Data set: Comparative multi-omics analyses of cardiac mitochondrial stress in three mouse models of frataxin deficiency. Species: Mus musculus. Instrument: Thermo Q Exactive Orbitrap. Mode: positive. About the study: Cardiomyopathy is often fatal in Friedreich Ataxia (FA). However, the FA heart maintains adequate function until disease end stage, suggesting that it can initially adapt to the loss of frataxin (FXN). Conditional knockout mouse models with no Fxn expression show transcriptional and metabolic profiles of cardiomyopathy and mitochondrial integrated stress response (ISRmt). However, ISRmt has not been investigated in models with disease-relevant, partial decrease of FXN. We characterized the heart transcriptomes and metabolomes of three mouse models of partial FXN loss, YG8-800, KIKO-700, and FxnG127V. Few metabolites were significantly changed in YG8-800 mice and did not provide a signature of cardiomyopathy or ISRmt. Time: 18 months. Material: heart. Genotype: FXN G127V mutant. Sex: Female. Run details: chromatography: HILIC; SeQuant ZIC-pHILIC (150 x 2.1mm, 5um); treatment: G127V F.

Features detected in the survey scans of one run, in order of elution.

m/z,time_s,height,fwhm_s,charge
484.385,114,1.1e5,12,-
735.461,114,1.0e5,10,2
380.337,114,8.1e4,11,-
336.311,114,7.8e4,14,-
416.267,114,7.3e4,12,-
325.201,114,7.0e4,14,-
504.320,114,6.9e4,14,-
426.305,114,5.7e4,7,-
730.458,114,5.2e4,9,-
409.281,114,4.8e4,6,-
686.431,114,4.6e4,10,-
586.453,114,4.0e4,7,-
311.126,115,3.0e5,16,-
424.327,115,2.8e5,15,1
119.086,115,1.7e5,14,-
483.353,115,1.3e5,12,-
647.409,115,1.2e5,9,2
440.358,115,8.6e4,15,-
418.244,115,7.2e4,14,-
392.254,115,6.8e4,12,-
544.406,115,6.8e4,12,-
352.306,115,6.3e4,10,-
450.270,115,6.2e4,9,-
470.333,115,5.2e4,6,-
548.347,115,4.3e4,11,-
440.322,116,4.4e5,14,1
352.153,116,2.5e5,16,1
584.397,116,2.2e5,9,1
366.285,116,1.5e5,22,-
567.371,116,9.8e4,7,-
599.264,116,9.0e4,11,-
396.332,116,7.9e4,12,-
594.308,116,7.3e4,10,-
383.269,116,7.2e4,7,-
357.278,116,7.2e4,7,-
327.100,116,6.8e4,16,-
135.080,116,6.3e4,7,-
308.280,116,6.3e4,12,-
284.189,116,6.2e4,7,-
348.070,116,4.3e4,6,-
301.216,117,1.4e5,9,-
281.138,117,1.4e5,15,-
571.687,117,1.1e5,12,3
589.352,117,7.8e4,9,-
445.247,117,7.7e4,11,-
400.306,117,5.5e4,10,-
572.326,117,4.0e4,9,-
297.133,117,3.8e4,5,-
305.215,117,3.8e4,10,-
404.207,119,4.2e5,12,1
760.462,119,3.1e5,15,2
463.266,119,2.5e5,10,1
268.998,119,2.1e5,6,-
404.220,119,1.8e5,12,-
512.986,119,1.5e5,10,3
527.661,119,1.5e5,16,-
521.309,119,1.4e5,14,-
804.488,119,1.4e5,14,2
445.233,119,1.2e5,14,-
486.364,119,1.0e5,15,-
387.235,119,8.9e4,14,-
195.138,119,8.1e4,14,-
586.363,119,8.0e4,15,3
531.325,119,6.6e4,6,-
489.316,119,6.0e4,10,-
483.970,119,4.8e4,5,-
386.254,119,4.3e4,9,-
453.168,119,4.3e4,14,-
485.355,119,4.0e4,11,-
306.264,120,4.2e5,12,1
387.180,120,3.8e5,12,1
470.369,120,2.5e5,16,1
308.243,120,2.2e5,14,1
782.474,120,2.2e5,15,2
542.337,120,1.6e5,12,3
557.012,120,1.4e5,15,3
291.216,120,1.3e5,11,-
428.322,120,1.2e5,14,-
498.310,120,1.1e5,12,3
334.202,120,9.5e4,15,-
329.193,120,7.9e4,10,-
384.321,120,6.8e4,10,-
826.499,120,6.8e4,16,-
472.348,120,5.6e4,10,-
390.321,120,4.7e4,10,-
488.302,120,4.5e4,11,-
354.249,120,4.3e4,10,-
599.380,120,4.1e4,9,-
288.253,121,1.5e5,12,-
310.222,121,8.7e4,14,-
467.301,121,7.4e4,17,-
293.195,121,6.7e4,26,-
289.237,121,6.2e4,12,-
528.330,121,5.6e4,10,-
312.130,121,4.5e4,10,-
159.100,121,4.3e4,264,-
527.996,122,1.3e5,11,-
294.228,122,8.9e4,16,-
235.181,122,8.0e4,10,-
328.158,122,5.8e4,7,-
